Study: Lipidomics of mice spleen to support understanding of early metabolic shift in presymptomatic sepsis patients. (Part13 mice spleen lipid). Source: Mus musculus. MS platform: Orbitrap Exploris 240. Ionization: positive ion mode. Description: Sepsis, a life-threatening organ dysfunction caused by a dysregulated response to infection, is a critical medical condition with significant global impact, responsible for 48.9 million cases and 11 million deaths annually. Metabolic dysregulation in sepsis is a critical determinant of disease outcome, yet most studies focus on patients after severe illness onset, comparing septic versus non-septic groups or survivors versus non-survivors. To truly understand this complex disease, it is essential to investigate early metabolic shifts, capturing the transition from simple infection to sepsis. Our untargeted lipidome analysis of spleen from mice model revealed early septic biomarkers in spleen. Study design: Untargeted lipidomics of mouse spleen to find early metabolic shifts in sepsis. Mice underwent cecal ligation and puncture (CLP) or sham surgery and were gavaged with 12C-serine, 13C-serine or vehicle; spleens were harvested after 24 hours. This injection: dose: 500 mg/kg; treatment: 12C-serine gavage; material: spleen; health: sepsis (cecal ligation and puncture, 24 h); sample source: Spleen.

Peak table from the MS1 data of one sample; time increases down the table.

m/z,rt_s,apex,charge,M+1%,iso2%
333.242,79,3.4e5,1,29,-
387.208,79,2.9e5,-,-,-
363.311,80,6.9e5,1,22,-
614.484,80,6.2e5,1,34,10
380.337,80,4.8e5,1,22,-
298.347,80,4.1e5,1,26,-
524.334,80,2.0e5,-,-,-
600.468,81,2.0e6,1,32,7
570.458,81,6.9e5,-,-,-
518.321,81,6.0e5,1,28,-
580.292,81,3.0e5,1,30,-
466.142,81,2.7e5,1,35,-
431.104,81,2.3e5,1,41,-
285.221,81,2.2e5,-,-,-
317.247,82,8.8e5,1,19,-
302.305,82,4.6e5,1,28,-
357.240,82,3.8e5,1,24,-
331.224,82,3.8e5,-,-,-
530.324,82,1.0e6,1,29,-
277.216,82,7.7e5,1,20,-
319.284,82,4.2e5,1,23,-
594.377,82,3.0e5,1,41,-
476.373,82,2.7e5,-,-,-
354.300,83,4.0e5,1,27,-
382.331,83,3.4e5,-,-,-
487.353,83,2.0e5,-,-,-
526.431,84,6.9e5,1,29,-
444.369,84,3.5e5,-,-,-
270.316,84,1.3e6,-,-,-
482.405,84,6.6e5,1,25,-
402.359,84,5.3e5,-,-,-
454.293,85,1.7e6,1,19,-
494.173,85,1.3e6,1,40,20
528.392,85,1.1e6,-,-,-
226.042,85,6.2e5,-,-,-
219.174,85,4.5e5,-,-,-
571.461,85,2.8e5,-,-,-
551.381,85,2.3e5,-,-,-
467.125,86,2.2e6,1,26,-
429.089,86,1.9e6,1,32,27
227.022,86,1.5e6,-,-,-
248.059,86,1.3e6,-,-,-
449.115,86,9.5e5,1,21,-
207.033,86,7.8e5,-,-,-
282.051,86,7.8e5,-,-,-
342.336,86,7.3e5,-,-,-
341.109,86,7.0e5,-,-,-
375.096,86,6.7e5,-,-,-
283.049,86,6.1e5,-,-,-
322.078,86,5.4e5,-,-,-
552.196,86,4.9e5,1,51,-
250.038,86,4.5e5,-,-,-
227.040,86,4.5e5,-,-,-
623.064,86,4.1e5,-,-,-
229.001,86,3.4e5,-,-,-
228.022,86,3.4e5,-,-,-
241.074,86,3.3e5,-,-,-
575.621,86,3.3e5,-,-,-
227.451,86,3.1e5,-,-,-
489.128,86,2.6e5,-,-,-
432.086,86,2.5e5,-,-,-
575.872,86,2.3e5,-,-,-
848.516,86,2.2e5,-,-,-
576.332,86,1.6e6,1,51,-
558.319,86,9.1e5,-,-,-
203.086,86,8.2e5,-,-,-
283.030,86,4.6e5,-,-,-
397.201,86,4.1e5,-,-,-
618.379,86,3.9e5,-,-,-
462.147,86,2.8e5,-,-,-
496.421,86,2.7e5,-,-,-
632.395,86,2.6e5,-,-,-
389.397,86,2.3e5,-,-,-
590.348,87,7.0e5,1,53,-
438.379,87,6.1e5,-,-,-
339.289,87,4.0e5,-,-,-
399.310,88,1.1e6,1,29,-
357.300,88,6.5e5,-,-,-
439.303,88,6.0e5,-,-,-
636.424,88,5.3e5,-,-,-
417.321,88,3.7e5,-,-,-
490.410,88,3.3e5,-,-,-
476.394,88,2.1e5,-,-,-
407.337,88,6.1e5,-,-,-
452.394,88,3.0e5,-,-,-
480.426,88,2.2e5,-,-,-
487.352,89,9.9e5,1,22,-
394.353,89,2.6e5,-,-,-
480.309,90,8.2e5,1,27,-
363.311,91,2.2e6,1,20,-
380.337,91,1.6e6,1,21,-
368.352,91,8.3e5,1,24,-
436.400,91,5.6e5,1,25,-
686.574,91,5.2e5,1,42,-
483.268,91,4.9e5,1,26,-
408.368,91,4.4e5,1,25,-
387.205,91,4.1e5,1,22,-
544.400,91,3.8e5,1,31,-
488.337,91,3.4e5,1,34,-
480.344,91,3.3e5,1,29,-
377.326,91,3.2e5,-,-,-
287.158,91,3.1e5,1,16,-
431.068,91,2.2e5,1,39,-
352.321,91,2.0e5,-,-,-
568.155,91,2.0e5,-,-,-
548.371,92,7.3e5,1,31,-
523.097,92,4.3e5,1,46,35
385.195,92,4.2e5,-,-,-
540.124,92,3.4e5,1,40,26
324.290,92,3.2e5,1,25,-
364.342,93,3.2e5,1,29,-
319.284,93,1.9e6,1,21,-
412.379,93,9.6e5,1,28,-
336.311,93,5.3e5,1,19,-
414.358,93,4.4e5,1,24,-
392.374,93,4.2e5,1,23,-
333.300,94,3.9e5,1,22,-
654.332,95,1.7e6,1,40,8
710.395,95,9.2e5,1,39,10
637.305,95,4.9e5,1,35,-
682.364,95,4.6e5,1,41,9
696.380,95,2.1e5,1,38,-
482.361,95,4.6e5,1,26,-
710.443,95,2.4e5,3,105,-
510.356,96,4.2e5,1,30,-
275.258,96,2.5e5,1,15,-
311.258,96,2.0e5,1,21,-
438.298,97,1.2e6,1,24,4
409.231,99,2.5e5,1,27,-
532.421,100,9.4e5,1,36,8
441.321,100,8.2e5,1,27,4
504.390,100,8.2e5,1,31,-
508.376,100,7.6e5,1,28,5
381.300,100,6.4e5,1,23,-
481.314,100,6.0e5,1,31,-
476.358,100,5.1e5,1,33,-
459.332,100,2.9e5,1,27,-
518.405,100,2.8e5,1,35,-
464.314,102,5.8e5,1,26,-
219.174,102,3.0e5,-,-,-
345.279,104,2.1e5,1,22,-
462.313,105,1.1e6,1,29,-
434.282,105,5.7e5,1,29,-
389.224,105,3.7e5,1,24,-
650.439,105,3.6e5,1,37,10
333.161,105,2.2e5,1,17,-
464.410,108,2.7e5,1,31,-
676.455,108,2.0e5,1,37,-
369.200,109,2.2e6,1,24,4
716.552,109,2.4e5,1,46,-
358.368,110,7.5e5,1,23,-
300.290,110,5.6e5,1,21,-
672.526,112,3.3e5,1,40,-
523.097,113,5.0e5,1,47,31
540.160,114,2.7e5,1,53,36
408.293,114,1.9e6,1,27,3
470.215,114,9.4e5,1,27,54
628.499,114,5.6e5,1,31,7
530.384,115,3.8e5,1,37,-
450.379,115,2.6e5,1,31,-
546.353,115,2.3e5,1,39,-
474.321,115,2.0e5,1,39,-
427.303,116,5.9e5,1,26,-
387.311,116,5.5e5,1,27,-
584.473,117,6.1e5,-,-,-
369.200,118,1.8e6,1,23,-
326.305,118,2.8e5,-,-,-
755.531,118,2.4e5,-,-,-
540.446,120,8.9e5,-,-,-
281.053,120,1.6e6,-,-,-
227.022,120,1.3e6,-,-,-
224.128,120,1.3e6,-,-,-
248.059,120,9.6e5,-,-,-
581.188,120,8.9e5,-,-,-
225.061,120,8.8e5,-,-,-
429.089,120,6.7e5,-,-,-
285.010,120,6.0e5,-,-,-
360.363,120,5.6e5,-,-,-
448.117,120,4.3e5,-,-,-
523.134,121,1.3e6,-,-,-
503.108,121,7.3e5,-,-,-
227.448,121,4.7e5,-,-,-
224.063,122,1.1e6,-,-,-
626.215,122,4.5e5,-,-,-
580.191,122,4.1e5,-,-,-
560.416,122,8.5e5,-,-,-
523.324,123,2.2e6,1,30,-
539.298,123,1.1e6,-,-,-
496.421,123,9.4e5,1,29,-
425.226,123,7.2e5,-,-,-
415.237,124,5.1e5,-,-,-
714.536,124,2.2e5,-,-,-
604.132,124,2.1e5,-,-,-
270.315,125,3.9e5,-,-,-
480.405,125,3.8e5,-,-,-
667.479,125,3.3e5,2,60,-
523.097,125,2.6e5,1,45,42
452.394,126,6.5e5,1,30,-
422.399,126,2.4e5,1,41,-
670.511,127,2.6e5,1,43,-
645.466,127,2.8e5,2,66,-
743.640,128,8.2e5,1,27,-
728.623,128,6.0e5,1,55,-
678.470,129,2.4e5,1,41,-
623.453,129,2.3e5,2,76,-
704.584,129,5.7e5,-,-,-
499.189,129,4.6e5,-,-,-
669.548,129,3.1e5,1,55,-
626.484,129,2.6e5,1,47,-
515.161,129,2.0e5,-,-,-
683.544,130,1.4e6,1,34,-
762.504,130,1.0e6,1,47,-
1037.772,130,9.0e5,1,58,31
712.515,130,6.1e5,-,-,-
769.471,130,4.9e5,1,45,-
369.240,130,4.9e5,1,18,-
685.030,130,4.7e5,-,-,-
432.226,130,3.3e5,-,-,-
813.500,130,3.3e5,-,-,-
509.345,130,2.9e5,1,30,-
391.342,130,2.8e5,1,22,-
712.590,130,2.6e5,-,-,-
1036.775,130,2.2e5,-,-,-
913.632,130,2.1e5,2,95,-
313.274,131,2.1e6,1,20,-
735.485,131,1.5e6,1,37,36
331.284,131,1.5e6,1,22,-
714.473,131,1.5e6,1,45,13
685.520,131,1.5e6,1,29,9
680.535,131,7.7e5,2,68,-
797.475,131,7.6e5,1,39,16
729.536,131,6.4e5,1,56,29
399.259,131,5.9e5,1,29,-
371.240,131,5.6e5,1,18,-
798.425,131,4.3e5,1,58,-
425.223,131,3.8e5,1,26,-
729.486,131,3.3e5,1,47,19
408.368,131,3.2e5,1,29,-
413.324,131,2.5e5,-,-,-
875.472,131,2.5e5,1,34,-
815.476,131,2.0e5,1,38,-
706.507,131,7.0e5,-,-,-
437.194,131,3.7e5,-,-,-
651.537,131,3.3e5,1,41,-
447.099,131,2.9e5,-,-,-
736.453,131,2.7e5,-,-,-
545.195,131,2.6e5,-,-,-
705.587,131,2.4e5,-,-,-
601.441,131,2.3e5,-,-,-
342.337,131,2.1e5,-,-,-
791.453,131,2.1e5,-,-,-
703.588,131,2.0e5,-,-,-
401.247,132,3.4e5,1,27,-
709.541,132,3.0e5,1,54,-
482.405,132,2.1e5,-,-,-
483.226,133,7.2e5,-,-,-
367.227,133,3.5e5,-,-,-
331.248,133,2.1e5,-,-,-
819.458,133,2.1e5,1,59,-
408.308,133,5.0e5,1,31,-
582.458,133,4.3e5,-,-,-
579.426,133,2.9e5,2,59,-
371.305,133,2.8e5,1,34,-
614.143,133,2.7e5,1,58,50
236.168,133,2.3e5,-,-,-
714.605,134,1.9e6,1,36,-
742.637,134,1.5e6,1,49,14
228.196,134,6.2e5,-,-,-
728.625,134,4.6e5,1,44,-
741.640,134,4.2e5,-,-,-
713.611,134,4.2e5,-,-,-
505.087,134,3.3e5,1,37,25
727.598,134,2.8e5,-,-,-
355.070,135,2.1e6,1,28,13
540.124,135,6.7e5,1,47,31
431.384,135,6.0e5,1,29,-
448.185,135,5.5e5,1,40,25
459.416,135,4.5e5,1,31,-
476.216,135,4.4e5,-,-,-
347.315,135,3.5e5,-,-,-
778.672,135,3.4e5,1,65,-
445.400,135,3.1e5,-,-,-
477.217,135,2.7e5,1,47,-
557.414,135,2.2e5,2,81,-
915.789,135,2.2e5,1,45,-
690.140,136,4.4e5,1,57,48
568.156,136,2.8e5,1,50,32
484.417,136,2.3e5,-,-,-
718.171,136,2.0e5,-,-,-
523.097,137,4.4e5,1,51,36
538.431,137,3.9e5,1,23,-
389.397,137,2.0e5,-,-,-
409.231,138,3.6e5,1,24,-
535.401,138,2.1e5,2,70,-
532.355,139,2.3e5,1,27,-
466.329,141,5.1e5,1,25,-
725.278,141,3.1e5,1,49,34
494.405,141,2.3e5,1,31,-
424.415,141,1.4e6,1,29,5
519.139,142,4.7e5,-,-,-
466.426,143,5.1e5,1,30,-
441.291,144,2.7e5,1,33,-
447.100,145,3.9e5,1,39,27
690.141,145,3.1e5,1,64,49
514.384,145,2.2e5,1,48,-
429.089,146,8.9e5,1,37,23
582.208,146,5.8e5,1,51,33
559.132,146,2.0e5,1,42,31
431.384,147,4.2e5,1,26,-
459.416,147,3.8e5,1,27,-
228.196,147,2.9e5,1,14,-
484.436,148,8.4e5,1,28,5
405.245,151,8.1e5,-,-,-
406.251,151,4.2e5,1,22,-
425.305,154,3.2e5,-,-,-
498.395,154,2.6e5,1,33,-
547.402,156,6.4e5,1,38,-
469.081,156,4.9e5,1,38,26
474.313,156,3.5e5,1,29,-
447.100,156,3.5e5,1,40,24
429.089,156,2.8e5,1,40,21
282.905,156,2.3e5,-,-,-
464.126,156,2.0e5,1,46,26
340.394,158,2.0e5,1,25,-
410.399,160,1.8e6,1,28,4
426.313,161,6.8e5,1,32,5
516.405,161,6.1e5,1,38,6
370.250,161,4.3e5,1,23,6
488.374,161,3.7e5,1,38,7
502.390,161,2.0e5,1,44,-
328.321,162,2.4e5,1,22,-
512.394,162,2.5e5,1,39,-
297.279,164,4.5e5,1,19,-
456.405,164,2.0e5,1,27,-
530.376,164,1.4e6,1,34,5
457.287,164,6.0e5,1,35,8
502.345,164,2.7e5,1,34,-
389.262,164,2.4e5,1,26,-
454.426,164,2.3e5,1,33,-
431.363,168,4.3e5,1,32,-
456.360,168,3.2e5,1,31,-
415.342,168,4.0e5,1,28,-
455.334,168,3.9e5,1,32,-
284.295,168,2.1e5,1,23,-
425.305,169,2.2e5,-,-,-
295.300,172,6.6e5,1,18,-
642.210,175,1.6e6,1,59,41
299.062,175,1.5e6,-,-,-
297.083,175,1.3e6,-,-,-
672.204,175,9.0e5,-,-,-
227.452,175,8.4e5,-,-,-
429.089,176,1.5e6,1,39,-
227.022,176,1.2e6,-,-,-
375.096,176,6.4e5,-,-,-
248.059,176,5.1e5,-,-,-
630.125,176,1.3e6,-,-,-
655.206,176,1.2e6,-,-,-
207.033,177,8.2e5,-,-,-
389.209,180,4.8e5,-,-,-
764.159,180,2.3e5,-,-,-
514.389,180,8.8e5,1,44,-
486.358,180,3.7e5,1,33,-
463.282,180,3.4e5,-,-,-
500.374,180,3.0e5,-,-,-
681.996,180,2.4e5,-,-,-
798.701,180,2.2e5,-,-,-
312.362,181,1.4e6,1,23,-
770.668,181,3.7e5,1,58,-
443.268,182,1.0e6,1,26,-
763.566,182,7.9e5,1,54,-
746.596,182,7.8e5,-,-,-
742.636,182,4.3e5,1,57,-
511.255,182,2.5e5,-,-,-
588.418,182,2.1e6,1,37,9
515.328,182,1.9e6,1,36,6
560.386,182,6.0e5,1,37,-
371.240,182,4.7e5,-,-,-
790.558,182,3.7e5,1,48,28
537.310,182,2.9e5,1,38,-
411.243,182,2.6e5,-,-,-
574.402,182,2.5e5,-,-,-
210.110,182,2.4e5,-,-,-
232.928,182,2.1e5,-,-,-
614.142,183,9.4e5,1,44,33
214.918,183,3.5e5,-,-,-
236.168,183,2.9e5,-,-,-
659.482,184,3.9e5,2,61,-
637.468,186,4.3e5,2,70,-
688.161,186,2.4e5,-,-,-
319.263,187,5.7e5,1,20,-
511.257,188,7.8e5,-,-,-
615.456,188,3.6e5,2,77,-
764.159,188,3.4e5,1,63,54
654.515,188,2.5e5,-,-,-
788.543,188,3.6e5,1,27,-
790.557,188,3.3e5,-,-,-
527.220,188,2.9e5,-,-,-
838.561,188,2.5e5,1,66,-
848.516,188,2.3e5,1,64,-
507.366,188,2.1e5,-,-,-
